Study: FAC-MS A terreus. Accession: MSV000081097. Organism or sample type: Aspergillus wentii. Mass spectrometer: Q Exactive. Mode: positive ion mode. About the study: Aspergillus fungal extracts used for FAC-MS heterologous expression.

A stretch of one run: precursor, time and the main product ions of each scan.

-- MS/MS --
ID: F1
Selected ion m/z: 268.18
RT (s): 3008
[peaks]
199.1114 | 100
253.1582 | 90
213.1270 | 35
268.1815 | 31
227.1427 | 25
157.0646 | 20
254.1616 | 15
171.0802 | 12
228.2319 | 11
197.0958 | 9
215.1428 | 8
241.1583 | 8
185.0958 | 7
239.1425 | 7
211.1115 | 6
226.1349 | 6
83.0860 | 4
214.1349 | 4
197.1321 | 4

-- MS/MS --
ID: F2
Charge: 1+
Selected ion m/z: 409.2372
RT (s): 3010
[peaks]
171.1165 | 100
105.0701 | 97
107.0493 | 96
183.1166 | 88
197.1322 | 79
79.0547 | 77
211.1478 | 75
133.0647 | 75
209.1321 | 72
91.0546 | 65
225.1635 | 64
367.1871 | 64
81.0704 | 64
223.1477 | 62
237.1632 | 61
107.0857 | 61
307.1663 | 58
267.1739 | 57
159.1166 | 57
93.0702 | 56
121.0648 | 53
157.1010 | 51
119.0856 | 49
239.1787 | 46
169.1008 | 45
95.0858 | 45
185.1323 | 44
241.1584 | 44

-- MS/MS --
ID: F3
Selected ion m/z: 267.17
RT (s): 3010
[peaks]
253.1582 | 100
267.1739 | 39
197.0958 | 14
197.1322 | 8
239.1426 | 8
211.1114 | 7
98.9844 | 7
225.1270 | 5
226.1349 | 5

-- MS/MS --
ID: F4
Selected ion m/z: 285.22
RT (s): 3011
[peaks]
215.1062 | 100
216.1095 | 13
229.1218 | 10
267.1737 | 8
173.0594 | 6
267.2101 | 5
197.0957 | 5
285.2205 | 5
257.1893 | 5
171.0801 | 5
243.1374 | 4
241.1582 | 4

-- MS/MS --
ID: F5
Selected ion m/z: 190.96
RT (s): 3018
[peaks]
108.9044 | 100
149.9305 | 94
149.0231 | 37
128.0192 | 7
150.0264 | 5
110.0089 | 4
59.0499 | 4

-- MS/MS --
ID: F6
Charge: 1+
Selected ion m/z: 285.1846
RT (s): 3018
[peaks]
215.1064 | 100
285.1845 | 86
229.1220 | 56
267.1740 | 15
216.1097 | 13
243.1376 | 12
230.1252 | 7
257.1896 | 7
211.1115 | 6
267.2102 | 6
173.0596 | 5
197.0959 | 5

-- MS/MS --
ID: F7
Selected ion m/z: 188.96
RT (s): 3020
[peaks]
106.9048 | 100
147.9309 | 93
149.0231 | 24
188.9574 | 4

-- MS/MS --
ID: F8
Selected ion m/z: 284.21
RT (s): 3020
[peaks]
215.1063 | 100
229.1219 | 65
243.1375 | 15
267.1739 | 15
257.1895 | 8
211.1113 | 8
284.2092 | 5
227.1426 | 4
213.1269 | 4
199.1115 | 4
225.1270 | 4
95.0859 | 4

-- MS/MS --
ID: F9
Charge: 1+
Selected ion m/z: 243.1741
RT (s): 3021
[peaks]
201.2041 | 100
173.0959 | 85
243.1740 | 71
200.2007 | 18
202.2073 | 11
187.1115 | 9
174.0993 | 8
203.0761 | 5

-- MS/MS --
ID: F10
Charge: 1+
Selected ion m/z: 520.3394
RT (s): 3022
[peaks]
184.0730 | 100
104.1072 | 66
86.0969 | 11

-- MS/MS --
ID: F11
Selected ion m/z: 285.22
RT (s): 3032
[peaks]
215.1063 | 100
229.1219 | 29
267.2101 | 15
267.1740 | 15
173.0594 | 14
285.2201 | 14
216.1096 | 14
243.1375 | 9
257.1895 | 7
211.1477 | 6
187.0750 | 6
225.1269 | 6
197.1321 | 5
211.1114 | 5
95.0859 | 5
225.1634 | 4
230.1251 | 4

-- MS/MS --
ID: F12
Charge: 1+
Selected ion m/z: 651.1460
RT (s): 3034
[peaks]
337.0672 | 100
283.0598 | 24
184.0731 | 12
338.0709 | 10
284.0629 | 6
81.0704 | 5

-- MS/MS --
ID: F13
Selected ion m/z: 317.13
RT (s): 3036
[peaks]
284.0630 | 100
285.0652 | 31
231.0648 | 15
283.0598 | 9
317.1277 | 9
215.1063 | 7
299.2000 | 5
285.1006 | 5
287.2000 | 5
173.1323 | 4

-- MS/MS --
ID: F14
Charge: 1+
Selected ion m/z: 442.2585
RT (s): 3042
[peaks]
225.1633 | 100
389.2104 | 97
95.0858 | 96
83.0860 | 88
69.0705 | 86
81.0704 | 83
161.1322 | 65
107.0857 | 65
185.1321 | 63
159.1166 | 63
183.1166 | 62
93.0702 | 61
105.0700 | 60
171.1165 | 60
227.1426 | 56
227.1790 | 55
211.1477 | 53
133.1009 | 50
79.0547 | 47
109.1013 | 47
157.1009 | 46
91.0546 | 45
173.1323 | 41
119.0855 | 41
111.0805 | 41
209.1319 | 40
197.1320 | 40
223.1480 | 40

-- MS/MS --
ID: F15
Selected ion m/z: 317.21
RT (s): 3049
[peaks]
285.0651 | 100
284.0629 | 43
215.1063 | 41
283.0597 | 11
286.0677 | 10
285.1842 | 8
216.1096 | 6

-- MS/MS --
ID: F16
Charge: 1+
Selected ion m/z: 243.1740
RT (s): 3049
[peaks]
173.0957 | 100
243.1738 | 90
201.2039 | 21
187.1113 | 10
174.0989 | 9
225.1633 | 5
95.0859 | 5
188.0225 | 5
200.2004 | 4

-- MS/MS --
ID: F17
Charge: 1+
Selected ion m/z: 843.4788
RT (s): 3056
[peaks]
433.2350 | 100
415.2244 | 60
434.2386 | 15
184.0731 | 14
397.2142 | 12
389.2443 | 11
416.2280 | 8
311.1979 | 7
371.2340 | 7
375.2307 | 6
355.1872 | 6
393.2421 | 5
337.1762 | 5

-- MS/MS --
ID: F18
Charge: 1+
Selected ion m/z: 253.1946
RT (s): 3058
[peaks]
183.1166 | 100
253.1946 | 33
197.1322 | 11
184.1199 | 11
169.1010 | 4

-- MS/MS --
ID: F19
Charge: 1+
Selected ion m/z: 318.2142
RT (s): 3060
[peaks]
215.1063 | 100
216.1096 | 28
285.1844 | 17
229.1219 | 8
286.1877 | 7
173.0595 | 5

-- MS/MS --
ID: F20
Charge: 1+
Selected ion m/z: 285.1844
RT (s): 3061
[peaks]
215.1062 | 100
285.1842 | 21
216.1095 | 13
229.1218 | 9
173.0594 | 6

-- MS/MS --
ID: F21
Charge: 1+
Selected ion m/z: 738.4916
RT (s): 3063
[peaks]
343.2251 | 100
283.2049 | 43
344.2289 | 15
265.1943 | 8
255.2101 | 7
284.2083 | 7
95.0858 | 6
189.1269 | 4

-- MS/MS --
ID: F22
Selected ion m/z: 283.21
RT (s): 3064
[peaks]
265.1946 | 100
95.0859 | 89
209.1322 | 78
215.1063 | 75
227.1426 | 71
213.1270 | 68
109.1014 | 64
189.1270 | 64
255.2102 | 58
241.1582 | 57
175.1115 | 57
171.0801 | 54
171.1165 | 52
187.1115 | 52
195.1165 | 48
213.0906 | 47
157.1010 | 47
147.1166 | 46
183.1165 | 46
121.1012 | 45
241.1946 | 45
159.1166 | 44
123.1168 | 44
107.0857 | 41
223.1479 | 41
199.1479 | 38
255.1741 | 38
265.1583 | 38

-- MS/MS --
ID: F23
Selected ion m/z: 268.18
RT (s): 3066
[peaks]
253.1581 | 100
199.1113 | 63
268.1814 | 38
98.9844 | 36
213.1270 | 22
227.1427 | 17
254.1614 | 17
197.0957 | 17
251.1788 | 17
157.0645 | 13
228.2317 | 11
226.1348 | 9
197.1320 | 9
209.1320 | 8
239.1425 | 8
171.0800 | 8
95.0858 | 7
211.1114 | 7
225.1270 | 5
241.1582 | 5
185.0958 | 5
109.1013 | 5
83.0859 | 5
215.1424 | 5
69.0705 | 5
181.1009 | 5
198.0982 | 4
195.1164 | 4

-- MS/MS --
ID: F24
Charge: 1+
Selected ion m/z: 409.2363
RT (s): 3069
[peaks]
105.0701 | 100
225.1634 | 95
91.0546 | 88
133.0647 | 74
183.1165 | 73
171.1165 | 71
81.0704 | 68
95.0859 | 68
223.1479 | 66
211.1477 | 62
209.1321 | 58
93.0703 | 53
197.1322 | 52
79.0547 | 51
237.1636 | 50
107.0857 | 48
159.1166 | 48
185.1321 | 48
195.1166 | 46
119.0856 | 45
119.0492 | 44
243.1737 | 43
133.1010 | 43
145.1010 | 42
107.0494 | 42
157.1010 | 42
203.1429 | 40
221.1322 | 39

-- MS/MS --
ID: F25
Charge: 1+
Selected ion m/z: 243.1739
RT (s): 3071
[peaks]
173.0959 | 100
243.1740 | 95
225.1635 | 22
174.0992 | 11
187.1115 | 10
183.1167 | 5
95.0859 | 4
171.1166 | 4
173.1323 | 4

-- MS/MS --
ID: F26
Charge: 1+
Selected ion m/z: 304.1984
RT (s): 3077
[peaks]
270.1971 | 100
217.1218 | 86
271.2003 | 51
218.1251 | 30
255.1736 | 30
256.1770 | 13
286.1915 | 12
197.1320 | 9
285.1842 | 7
228.1506 | 7
287.1953 | 6
243.1374 | 5
202.1349 | 5
229.1218 | 5
272.2036 | 5
161.0593 | 4

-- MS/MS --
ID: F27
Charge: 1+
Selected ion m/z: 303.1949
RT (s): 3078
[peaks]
270.1971 | 100
217.1218 | 80
255.1737 | 25
271.2004 | 18
286.1919 | 10
218.1251 | 10
197.1321 | 8
228.1506 | 6
243.1374 | 5
285.1843 | 5
229.1218 | 5
256.1772 | 4

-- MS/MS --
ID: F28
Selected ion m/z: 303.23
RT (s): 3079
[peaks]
270.1970 | 100
217.1217 | 75
255.1736 | 24
271.2003 | 20
286.1918 | 11
218.1250 | 10
197.1320 | 10
228.1506 | 5
285.1843 | 5
243.1374 | 5
229.1217 | 5

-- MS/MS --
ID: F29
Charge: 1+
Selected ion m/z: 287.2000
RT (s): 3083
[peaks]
231.1376 | 100
217.1220 | 72
287.2000 | 68
245.1532 | 32
232.1409 | 14
218.1253 | 10
161.0595 | 7
175.0752 | 6
246.1566 | 4

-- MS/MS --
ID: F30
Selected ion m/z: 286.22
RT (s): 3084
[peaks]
231.1375 | 100
217.1219 | 77
245.1531 | 33
267.2101 | 11
161.0594 | 7
175.0751 | 6
268.2135 | 5
197.1321 | 4

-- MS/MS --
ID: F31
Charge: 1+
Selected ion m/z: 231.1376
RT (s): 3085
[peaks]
231.1375 | 100
161.0594 | 18
175.0750 | 5
163.0750 | 2
189.0907 | 2
162.0625 | 2
157.0494 | 1
69.0705 | 1
133.0494 | 1
213.1268 | 1

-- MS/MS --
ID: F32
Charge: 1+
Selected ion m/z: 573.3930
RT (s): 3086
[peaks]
231.1375 | 100
287.1999 | 97
217.1219 | 64
245.1531 | 27
288.2032 | 14
232.1408 | 10
269.1893 | 10
218.1252 | 7
161.0594 | 4

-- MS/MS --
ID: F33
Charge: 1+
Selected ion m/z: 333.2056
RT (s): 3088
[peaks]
268.1816 | 100
301.1792 | 59
253.1582 | 51
269.1850 | 17
215.1064 | 14
302.1826 | 10
254.1616 | 8
231.1376 | 7
241.1582 | 7
287.1999 | 6
315.1946 | 5
217.1220 | 5
284.1765 | 4
269.1535 | 4

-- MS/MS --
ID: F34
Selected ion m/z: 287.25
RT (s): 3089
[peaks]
231.1375 | 100
217.1219 | 71
245.1532 | 30
232.1409 | 14
218.1253 | 9
161.0594 | 7
175.0751 | 6
246.1565 | 5

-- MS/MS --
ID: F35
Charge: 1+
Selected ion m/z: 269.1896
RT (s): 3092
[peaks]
269.1895 | 100
213.1271 | 17
199.1115 | 15
255.1740 | 12
227.1428 | 11
253.1583 | 7
157.0646 | 5
171.0802 | 4
241.1585 | 3
254.1617 | 3
228.2319 | 3
202.1349 | 2
228.1479 | 2
214.1297 | 2
185.0962 | 2
187.1116 | 2
200.1149 | 1
95.0860 | 1
251.1789 | 1
215.1427 | 1
83.0859 | 1
226.1340 | 1
240.1499 | 1
81.0703 | 1
201.1270 | 1
73.0654 | 1
181.1006 | 1

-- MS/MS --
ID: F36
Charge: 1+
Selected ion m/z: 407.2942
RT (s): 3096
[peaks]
407.2943 | 100
361.2882 | 78
389.2832 | 77
69.0705 | 77
81.0704 | 65
83.0860 | 56
239.1427 | 54
95.0858 | 53
197.1321 | 50
209.1321 | 43
286.0829 | 42
107.0856 | 41
223.1477 | 38
109.1013 | 38
235.1480 | 37
227.1422 | 35
199.1479 | 34
157.1010 | 32
371.2728 | 31
390.2858 | 31
171.1167 | 31
163.1477 | 31
183.1167 | 31
121.1012 | 31
93.0702 | 30
269.1898 | 29
265.1583 | 29
283.1686 | 29

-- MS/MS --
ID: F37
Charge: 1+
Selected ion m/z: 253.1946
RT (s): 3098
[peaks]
183.1165 | 100
253.1945 | 23
184.1198 | 12
197.1321 | 10

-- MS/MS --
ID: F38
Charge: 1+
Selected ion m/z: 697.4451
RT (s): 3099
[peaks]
231.1375 | 100
287.1998 | 86
217.1219 | 67
245.1531 | 28
81.0704 | 14
288.2033 | 13
232.1407 | 10
95.0859 | 9
269.1895 | 8
218.1253 | 7

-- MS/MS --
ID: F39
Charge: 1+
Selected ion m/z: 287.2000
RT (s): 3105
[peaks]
231.1375 | 100
217.1219 | 75
287.2000 | 67
245.1532 | 31
232.1409 | 12
218.1253 | 9
161.0594 | 7
175.0751 | 7
246.1566 | 5

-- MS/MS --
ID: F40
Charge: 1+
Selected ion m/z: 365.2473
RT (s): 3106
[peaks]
225.1634 | 100
305.1503 | 99
81.0704 | 91
183.1165 | 85
95.0494 | 83
171.1165 | 79
95.0859 | 77
123.0804 | 75
365.2464 | 71
197.1323 | 68
237.1631 | 67
187.1477 | 64
93.0702 | 64
223.1478 | 60
306.1538 | 59
159.1166 | 59
209.1322 | 58
323.1607 | 56
347.2357 | 54
263.1789 | 51
289.1945 | 51
211.1476 | 48
221.1322 | 46
169.1008 | 45
243.1740 | 45
137.0959 | 43
133.1010 | 43
107.0857 | 43

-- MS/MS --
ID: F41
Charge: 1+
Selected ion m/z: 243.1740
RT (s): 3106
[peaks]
173.0958 | 100
243.1738 | 88
225.1633 | 19
174.0990 | 10
187.1114 | 10
95.0859 | 5
183.1165 | 5
199.1478 | 4

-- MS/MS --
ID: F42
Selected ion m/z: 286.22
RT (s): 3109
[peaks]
231.1375 | 100
217.1219 | 74
245.1531 | 30
161.0593 | 6
175.0751 | 5

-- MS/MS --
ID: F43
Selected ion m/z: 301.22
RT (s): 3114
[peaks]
283.1687 | 100
231.1012 | 20
284.1721 | 19
283.0596 | 14
301.2155 | 12
255.2102 | 10
283.2033 | 7
265.1581 | 7
265.1945 | 6
183.1166 | 6
133.1010 | 5
269.0439 | 5
199.1479 | 5
109.1013 | 4
95.0859 | 4

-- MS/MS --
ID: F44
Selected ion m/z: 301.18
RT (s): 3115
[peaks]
283.1686 | 100
231.1011 | 20
284.1720 | 18
283.0596 | 15
255.2101 | 11
283.2029 | 8
265.1582 | 7
265.1945 | 6
301.1793 | 6
269.0439 | 5
133.1010 | 5
183.1165 | 5
109.1013 | 4
199.1478 | 4

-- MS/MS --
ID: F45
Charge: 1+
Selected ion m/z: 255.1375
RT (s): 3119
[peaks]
255.1373 | 100
171.0800 | 61
237.1268 | 22
214.2161 | 13
199.0750 | 11
227.1425 | 11
209.1321 | 7
213.0907 | 6
172.0833 | 5
214.0986 | 5
184.1198 | 5
237.1634 | 4
199.1478 | 4
185.1319 | 3
95.0859 | 3
238.1300 | 3
109.1013 | 3
187.0748 | 3
183.1165 | 3

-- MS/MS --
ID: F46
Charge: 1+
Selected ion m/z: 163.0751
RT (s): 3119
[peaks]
105.0336 | 100
163.0749 | 43
89.0601 | 13
57.0706 | 7
106.0370 | 6

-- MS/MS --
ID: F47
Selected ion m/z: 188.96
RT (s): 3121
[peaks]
106.9047 | 100
147.9308 | 86
149.0231 | 12
188.9573 | 4

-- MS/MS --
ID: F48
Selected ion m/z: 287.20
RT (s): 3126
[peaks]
231.1375 | 100
287.2000 | 83
217.1219 | 71
245.1531 | 31
232.1409 | 15
218.1253 | 10
109.1013 | 9
269.1898 | 8
175.0751 | 7
161.0594 | 6
246.1566 | 5
95.0859 | 4

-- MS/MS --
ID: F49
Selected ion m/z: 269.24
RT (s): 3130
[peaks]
199.1114 | 100
213.1270 | 31
157.0645 | 22
227.1426 | 20
171.0801 | 12
200.1147 | 11
215.1428 | 7
241.1582 | 6
185.0959 | 5
214.1356 | 4

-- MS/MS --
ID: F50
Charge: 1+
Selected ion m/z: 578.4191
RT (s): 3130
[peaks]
269.1892 | 100
270.1925 | 14
199.1113 | 13
213.1269 | 4
227.1424 | 4

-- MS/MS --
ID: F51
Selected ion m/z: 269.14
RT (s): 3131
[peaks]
199.1114 | 100
213.1269 | 32
227.1426 | 21
157.0645 | 20
171.0801 | 13
200.1147 | 12
215.1427 | 7
185.0959 | 6
241.1582 | 6
145.0645 | 4
